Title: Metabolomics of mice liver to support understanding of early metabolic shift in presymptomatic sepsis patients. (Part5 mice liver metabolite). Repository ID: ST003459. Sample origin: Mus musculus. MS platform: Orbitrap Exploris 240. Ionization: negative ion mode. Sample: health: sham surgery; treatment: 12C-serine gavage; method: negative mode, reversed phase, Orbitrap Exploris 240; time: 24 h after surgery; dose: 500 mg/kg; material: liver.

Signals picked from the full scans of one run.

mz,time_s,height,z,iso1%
501.202,529,1.3e5,-,-
598.240,529,1.3e5,-,-
265.148,529,1.2e5,-,-
925.547,529,9.0e4,-,-
687.193,529,7.5e4,-,-
615.194,529,7.5e4,-,-
683.256,529,7.1e4,-,-
709.465,529,7.0e4,-,-
555.196,529,6.6e4,-,-
101.981,529,6.4e4,-,-
544.204,529,6.0e4,-,-
611.155,529,5.9e4,-,-
75.009,529,5.4e4,-,-
629.220,529,5.1e4,-,-
297.925,529,4.7e4,-,-
231.924,529,4.4e4,-,-
187.097,529,4.4e4,-,-
721.487,529,1.7e5,-,-
715.200,529,9.7e4,-,-
157.931,529,9.5e4,-,-
561.174,529,7.7e4,-,-
442.167,529,7.2e4,-,-
695.139,529,5.2e4,-,-
84.991,529,4.5e4,-,-
569.206,530,2.0e5,1,38
255.929,530,1.2e5,-,-
455.188,530,1.0e5,-,-
393.250,530,7.6e4,-,-
573.218,530,6.3e4,-,-
175.942,530,6.2e4,-,-
436.132,531,1.6e5,-,-
446.161,531,1.5e5,1,25
394.152,531,1.4e5,-,-
377.161,531,1.3e5,-,-
367.906,531,9.5e4,-,-
445.149,531,7.7e4,-,-
171.947,531,6.5e4,-,-
174.951,531,4.5e4,-,-
327.831,532,4.9e4,-,-
223.901,533,1.0e5,-,-
204.018,533,5.4e4,-,-
511.826,533,4.4e4,-,-
212.921,533,4.3e4,-,-
219.951,534,8.8e4,-,-
102.934,534,8.8e4,-,-
610.810,534,4.5e4,-,-
200.859,535,1.9e5,-,-
133.907,535,1.6e5,-,-
544.998,536,1.2e5,-,-
600.008,536,5.3e4,-,-
283.856,536,4.3e4,-,-
223.901,537,1.0e5,-,-
530.025,537,8.5e4,-,-
199.900,537,4.9e4,-,-
216.871,537,4.7e4,-,-
379.156,537,2.7e5,1,20
525.087,537,1.1e5,-,-
457.099,537,9.9e4,-,-
396.146,537,9.8e4,-,-
447.144,538,1.1e5,-,-
524.775,538,4.6e4,-,-
305.870,538,4.5e4,-,-
661.062,539,6.7e4,-,-
593.074,539,5.8e4,-,-
172.894,539,4.9e4,-,-
206.855,539,4.8e4,-,-
339.807,539,5.7e4,-,-
489.826,539,4.4e4,-,-
556.816,540,6.2e4,-,-
271.874,540,4.8e4,-,-
171.886,540,4.4e4,-,-
223.901,541,1.1e5,-,-
462.878,541,8.1e4,-,-
619.767,541,5.2e4,-,-
222.901,541,5.0e4,-,-
654.806,542,4.6e4,-,-
408.101,543,1.9e5,1,19
418.130,543,1.3e5,-,-
398.072,543,1.3e5,-,-
219.951,543,7.9e4,-,-
400.069,543,6.5e4,-,-
421.188,543,6.1e4,-,-
489.174,543,6.0e4,-,-
438.178,543,5.5e4,-,-
128.878,544,1.2e5,-,-
480.140,544,5.7e4,-,-
505.244,544,4.2e4,-,-
459.138,544,2.4e5,1,22
482.138,544,1.2e5,-,-
383.220,544,7.9e4,-,-
455.188,544,5.8e4,-,-
434.137,544,5.5e4,-,-
495.115,545,2.5e5,1,29
514.148,545,1.5e5,-,-
550.125,545,7.5e4,-,-
738.022,545,7.1e4,-,-
417.208,545,6.7e4,-,-
476.104,545,4.9e4,-,-
593.099,545,4.4e4,-,-
224.909,545,4.3e4,-,-
496.790,546,4.3e4,-,-
127.942,546,6.9e4,-,-
165.894,546,4.1e4,-,-
673.742,547,4.1e4,-,-
443.332,548,1.7e5,1,25
542.249,548,9.2e4,-,-
212.911,548,1.1e5,-,-
532.220,548,1.0e5,-,-
219.951,548,9.5e4,-,-
573.789,548,4.5e4,-,-
489.825,548,4.2e4,-,-
522.193,549,4.9e4,-,-
318.798,549,4.4e4,-,-
293.179,550,4.9e4,-,-
489.214,550,1.9e5,1,23
557.202,550,1.3e5,-,-
506.205,550,1.0e5,-,-
210.867,550,5.7e4,-,-
102.934,551,9.2e4,-,-
567.157,551,6.7e4,-,-
635.144,551,5.6e4,-,-
141.936,551,4.8e4,-,-
155.897,551,4.4e4,-,-
199.887,552,4.5e4,-,-
149.004,552,4.4e4,-,-
416.150,553,5.6e4,-,-
530.868,554,6.5e4,-,-
688.753,554,6.1e4,-,-
154.974,554,4.4e4,-,-
709.991,556,1.6e5,1,36
219.951,556,1.6e5,-,-
373.204,556,1.4e5,-,-
510.133,556,1.0e5,-,-
699.962,556,9.2e4,-,-
431.107,556,7.8e4,-,-
520.162,556,7.6e4,-,-
423.075,556,6.3e4,-,-
212.921,556,6.0e4,-,-
470.074,556,4.9e4,-,-
176.949,556,4.4e4,-,-
421.079,556,1.9e5,-,-
115.921,556,1.6e5,-,-
418.130,556,1.2e5,-,-
480.103,556,1.1e5,-,-
434.049,556,7.4e4,-,-
564.060,556,6.1e4,-,-
260.917,556,4.8e4,-,-
476.088,556,4.6e4,-,-
490.132,556,4.6e4,-,-
384.874,556,4.4e4,-,-
102.933,557,8.3e4,-,-
619.289,558,8.4e4,-,-
219.845,558,5.8e4,-,-
573.789,558,5.0e4,-,-
250.145,558,9.4e4,-,-
371.291,559,9.0e4,-,-
402.867,559,5.3e4,-,-
515.823,559,9.2e4,-,-
500.785,559,7.7e4,-,-
527.808,559,6.1e4,-,-
295.882,559,6.1e4,-,-
418.846,559,5.1e4,-,-
657.749,559,4.8e4,-,-
89.941,559,4.6e4,-,-
190.923,559,4.2e4,-,-
747.692,560,5.6e4,-,-
598.854,560,4.8e4,-,-
270.971,560,4.3e4,-,-
102.934,561,8.2e4,-,-
174.926,561,5.7e4,-,-
119.908,562,2.8e5,-,-
134.895,562,1.4e5,-,-
145.924,562,1.1e5,-,-
212.911,562,9.9e4,-,-
241.914,562,9.0e4,-,-
200.859,562,8.5e4,-,-
183.856,562,7.5e4,-,-
83.931,562,7.1e4,-,-
165.894,562,5.3e4,-,-
624.707,562,4.6e4,-,-
124.891,562,4.6e4,-,-
794.084,564,7.4e4,-,-
212.921,564,5.5e4,-,-
355.849,564,4.3e4,-,-
529.306,565,3.2e5,1,31
361.167,565,7.5e4,-,-
378.157,565,6.0e4,-,-
429.154,565,5.9e4,-,-
505.173,565,8.3e4,1,34
675.078,565,7.0e4,-,-
607.090,565,6.7e4,-,-
482.166,566,2.4e5,1,25
492.195,566,2.4e5,1,29
133.907,566,1.9e5,-,-
488.829,566,1.6e5,-,-
223.901,566,1.4e5,-,-
131.951,566,1.3e5,-,-
461.160,566,1.2e5,-,-
338.874,566,1.1e5,-,-
502.224,566,1.1e5,-,-
539.102,566,8.0e4,-,-
410.812,566,7.7e4,-,-
502.135,566,5.9e4,-,-
515.201,566,5.8e4,-,-
482.811,566,5.2e4,-,-
673.742,566,4.9e4,-,-
182.902,566,4.8e4,-,-
350.858,566,4.7e4,-,-
162.933,566,4.6e4,-,-
231.871,566,4.6e4,-,-
393.172,567,2.7e5,1,23
471.115,567,1.3e5,-,-
410.162,567,9.5e4,-,-
564.197,567,5.3e4,-,-
380.922,569,4.5e4,-,-
573.332,569,2.1e5,1,32
102.934,569,6.7e4,-,-
474.781,570,4.7e4,-,-
302.874,571,4.5e4,-,-
149.004,571,4.1e4,-,-
206.855,571,6.6e4,-,-
617.358,572,1.4e5,1,23
257.920,572,4.8e4,-,-
452.923,573,5.0e4,-,-
666.060,573,5.2e4,-,-
324.835,574,5.0e4,-,-
191.932,574,4.8e4,-,-
171.879,574,4.8e4,-,-
661.384,575,1.0e5,-,-
327.191,576,4.1e4,-,-
102.934,577,9.8e4,-,-
705.410,577,7.0e4,-,-
654.806,577,4.3e4,-,-
200.859,579,3.1e5,-,-
338.874,579,3.0e5,-,-
515.823,579,1.9e5,-,-
212.911,579,1.5e5,-,-
527.807,579,1.4e5,-,-
223.901,579,1.4e5,-,-
406.862,579,1.2e5,-,-
183.856,579,1.1e5,-,-
241.914,579,1.0e5,-,-
262.858,579,8.5e4,-,-
550.800,579,6.1e4,-,-
142.929,579,5.6e4,-,-
365.884,579,4.7e4,-,-
199.851,579,4.6e4,-,-
251.915,579,4.2e4,-,-
89.941,579,4.2e4,-,-
308.864,580,4.1e4,-,-
414.851,580,4.1e4,-,-
357.922,581,4.3e4,-,-
136.892,581,4.1e4,-,-
256.867,582,4.3e4,-,-
754.740,583,6.2e4,-,-
582.881,583,4.3e4,-,-
350.858,585,5.3e4,-,-
305.860,585,4.9e4,-,-
288.937,585,4.3e4,-,-
102.934,586,8.3e4,-,-
200.859,588,2.4e5,-,-
98.939,588,2.0e5,-,-
132.923,588,1.6e5,-,-
145.924,588,1.4e5,-,-
102.932,588,1.3e5,-,-
142.929,588,6.0e4,-,-
174.926,588,5.7e4,-,-
158.939,588,5.3e4,-,-
462.878,589,8.0e4,-,-
393.894,589,4.7e4,-,-
203.074,590,4.4e4,-,-
672.780,591,4.2e4,-,-
99.926,592,2.3e5,-,-
121.904,592,1.0e5,-,-
312.836,592,7.0e4,-,-
201.867,592,6.3e4,-,-
527.807,592,4.7e4,-,-
669.749,592,4.4e4,-,-
165.894,592,4.3e4,-,-
550.799,592,4.1e4,-,-
219.951,592,1.2e5,-,-
579.812,593,4.3e4,-,-
263.866,594,4.2e4,-,-
478.777,595,5.0e4,-,-
251.938,596,4.7e4,-,-
223.901,597,1.1e5,-,-
278.890,598,4.6e4,-,-
612.331,598,2.3e5,1,36
102.933,598,6.4e4,-,-
464.803,598,4.8e4,-,-
790.697,599,4.6e4,-,-
596.010,600,2.1e5,1,46
619.016,600,4.3e4,-,-
126.874,600,4.1e4,-,-
83.931,601,5.4e4,-,-
424.178,601,4.5e4,-,-
556.720,601,4.3e4,-,-
142.929,601,4.1e4,-,-
407.187,602,1.3e5,-,-
219.951,602,1.1e5,-,-
475.175,602,6.4e4,-,-
485.131,602,5.5e4,-,-
519.778,602,4.9e4,-,-
224.909,602,4.6e4,-,-
343.893,602,4.4e4,-,-
102.933,602,7.4e4,-,-
632.319,602,6.0e4,-,-
328.099,603,3.1e5,1,20
341.076,603,9.1e4,-,-
318.069,603,4.9e4,-,-
380.069,603,4.4e4,-,-
390.098,604,6.0e4,-,-
500.279,604,4.5e4,-,-
257.920,605,4.5e4,-,-
223.901,606,1.1e5,-,-
507.876,607,4.7e4,-,-
219.951,608,1.1e5,-,-
270.971,608,4.3e4,-,-
231.871,609,4.2e4,-,-
102.933,611,7.3e4,-,-
174.926,615,6.4e4,-,-
171.879,615,4.4e4,-,-
557.871,615,4.2e4,-,-
274.960,615,4.4e4,-,-
299.259,617,4.6e4,-,-
112.988,617,4.5e4,-,-
133.904,618,4.7e4,-,-
200.859,619,2.5e5,-,-
223.901,619,1.2e5,-,-
527.807,619,4.7e4,-,-
131.944,619,4.6e4,-,-
86.947,619,4.6e4,-,-
357.922,619,4.4e4,-,-
778.712,619,4.3e4,-,-
102.934,620,6.7e4,-,-
598.854,621,4.6e4,-,-
518.831,621,4.5e4,-,-
619.767,623,5.8e4,-,-
349.867,623,5.4e4,-,-
266.896,623,4.2e4,-,-
176.949,624,4.5e4,-,-
191.932,625,5.1e4,-,-
162.934,625,4.3e4,-,-
104.929,626,5.1e4,-,-
312.837,626,5.1e4,-,-
175.962,627,6.4e4,-,-
573.789,627,5.5e4,-,-
263.866,627,4.8e4,-,-
425.258,627,2.2e5,1,25
209.919,628,4.2e4,-,-
102.934,630,8.5e4,-,-
507.876,630,4.7e4,-,-
141.936,630,4.5e4,-,-
747.692,633,5.4e4,-,-
384.874,633,4.1e4,-,-
224.908,634,4.2e4,-,-
469.284,635,1.5e5,-,-
219.951,636,1.4e5,-,-
292.883,636,4.6e4,-,-
285.853,636,4.4e4,-,-
115.921,636,3.1e5,-,-
99.926,636,3.0e5,-,-
98.939,636,2.3e5,-,-
134.895,636,1.5e5,-,-
200.859,636,1.4e5,-,-
121.904,636,8.8e4,-,-
604.792,636,4.7e4,-,-
86.947,636,4.6e4,-,-
251.915,636,4.1e4,-,-
590.347,637,4.4e4,-,-
544.819,639,4.4e4,-,-
327.906,639,4.4e4,-,-
426.103,639,4.2e4,-,-
102.933,640,7.4e4,-,-
209.919,640,5.6e4,-,-
463.891,640,5.0e4,-,-
513.311,642,1.3e5,-,-
202.929,642,4.7e4,-,-
654.806,643,5.1e4,-,-
200.859,644,2.3e5,-,-
556.817,644,1.1e5,-,-
312.836,644,6.7e4,-,-
201.867,644,6.0e4,-,-
793.691,644,4.6e4,-,-
418.846,644,4.6e4,-,-
350.858,644,4.4e4,-,-
518.831,644,4.3e4,-,-
158.939,646,4.7e4,-,-
225.799,646,4.7e4,-,-
120.908,646,4.2e4,-,-
321.211,647,9.3e4,-,-
145.923,648,1.4e5,-,-
83.931,648,8.7e4,-,-
86.947,648,6.2e4,-,-
142.929,648,5.5e4,-,-
259.872,648,5.4e4,-,-
524.775,648,4.5e4,-,-
358.841,649,4.8e4,-,-
260.917,649,4.7e4,-,-
690.749,649,4.1e4,-,-
